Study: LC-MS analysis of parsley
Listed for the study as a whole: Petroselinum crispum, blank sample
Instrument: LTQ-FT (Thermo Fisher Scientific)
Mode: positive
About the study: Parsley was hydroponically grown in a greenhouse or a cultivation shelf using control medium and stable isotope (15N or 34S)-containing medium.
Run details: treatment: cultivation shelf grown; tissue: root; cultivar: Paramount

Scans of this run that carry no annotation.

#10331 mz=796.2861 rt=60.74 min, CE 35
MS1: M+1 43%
778.4714 (9)
721.3643 (12)
667.2958 (100)
649.3260 (37)
592.2112 (52)
575.3503 (6)
574.2736 (14)
564.4119 (5)
505.2700 (7)

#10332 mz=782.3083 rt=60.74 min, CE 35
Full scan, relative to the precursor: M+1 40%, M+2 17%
764.4118 (21)
653.3840 (100)
635.3895 (5)
578.3527 (9)
525.4026 (35)
509.4236 (5)
506.2302 (14)
377.1172 (14)
359.2527 (7)
302.1309 (7)
277.2355 (6)
274.1406 (6)

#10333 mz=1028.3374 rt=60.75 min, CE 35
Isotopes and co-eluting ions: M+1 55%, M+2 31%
1011.4545 (28)
1010.4244 (100)
992.4686 (7)
966.5452 (6)
953.3152 (8)
935.2666 (8)
900.3425 (5)
899.3693 (24)
882.4807 (10)
881.4094 (35)
863.4020 (5)
824.4578 (5)
806.3398 (7)
737.3740 (9)
736.2998 (51)
718.2937 (12)
673.4225 (5)
661.2725 (7)
641.3258 (4)
608.3364 (6)
607.2638 (42)
589.2220 (4)
566.1901 (8)
538.2297 (13)
532.2347 (11)
404.3767 (9)

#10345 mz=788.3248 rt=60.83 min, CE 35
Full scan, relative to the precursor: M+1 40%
770.2844 (19)
756.4074 (100)
738.4347 (12)
713.4951 (77)
681.4308 (15)
659.2884 (93)
641.3634 (46)
627.3817 (75)
623.3387 (28)
609.2227 (60)
591.3134 (15)
577.3304 (15)
481.2713 (4)
463.2512 (6)
449.2795 (4)
431.2269 (37)
281.1678 (6)
263.0505 (7)
235.0959 (4)

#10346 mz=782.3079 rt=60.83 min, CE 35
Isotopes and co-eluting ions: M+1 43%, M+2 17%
764.4372 (20)
653.3633 (100)
635.2989 (6)
578.3181 (7)
525.3176 (38)
509.3953 (7)
506.2163 (11)
377.2025 (13)
359.2474 (7)
302.0935 (5)
274.2282 (5)

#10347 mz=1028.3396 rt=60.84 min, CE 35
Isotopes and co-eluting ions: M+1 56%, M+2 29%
1010.3854 (100)
992.3970 (9)
966.4146 (9)
953.3042 (8)
935.4939 (9)
899.2346 (22)
881.4764 (27)
863.3298 (5)
824.2744 (7)
806.3440 (8)
736.2711 (42)
718.3076 (10)
673.4050 (7)
661.2488 (5)
607.2520 (39)
589.2677 (5)
566.2700 (6)
538.2768 (14)
532.2896 (14)
404.2856 (9)

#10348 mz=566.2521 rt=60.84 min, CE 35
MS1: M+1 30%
548.3124 (100)
547.6108 (16)
491.2816 (5)
473.3214 (7)
437.3240 (12)
436.3044 (7)
419.2404 (22)
401.2056 (8)
388.3691 (4)
272.1461 (5)
271.0897 (6)

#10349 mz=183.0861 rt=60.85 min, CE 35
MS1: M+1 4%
164.9422 (100)
146.9669 (61)
128.9397 (12)

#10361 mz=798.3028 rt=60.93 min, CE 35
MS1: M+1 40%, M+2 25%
780.4062 (9)
723.2922 (10)
669.2702 (100)
651.3036 (21)
594.1642 (25)
577.3705 (5)
576.3536 (5)
491.3745 (7)

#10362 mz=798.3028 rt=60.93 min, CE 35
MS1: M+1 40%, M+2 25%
780.4078 (7)
724.3615 (4)
723.2833 (11)
670.3370 (35)
669.3211 (100)
652.3520 (9)
651.3761 (17)
595.3447 (10)
594.2072 (23)
592.5499 (4)
577.3212 (5)
576.2891 (4)
491.2980 (8)

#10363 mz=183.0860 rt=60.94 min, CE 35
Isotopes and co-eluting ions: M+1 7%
164.9942 (100)
146.9763 (66)
141.8340 (4)
129.0221 (12)

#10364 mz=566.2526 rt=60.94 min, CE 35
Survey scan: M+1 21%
548.2968 (100)
547.2888 (31)
491.2959 (4)
490.3019 (4)
473.3328 (6)
437.2683 (9)
436.2823 (7)
419.3466 (17)
418.3182 (6)
401.3743 (8)
272.0845 (5)
271.1419 (7)
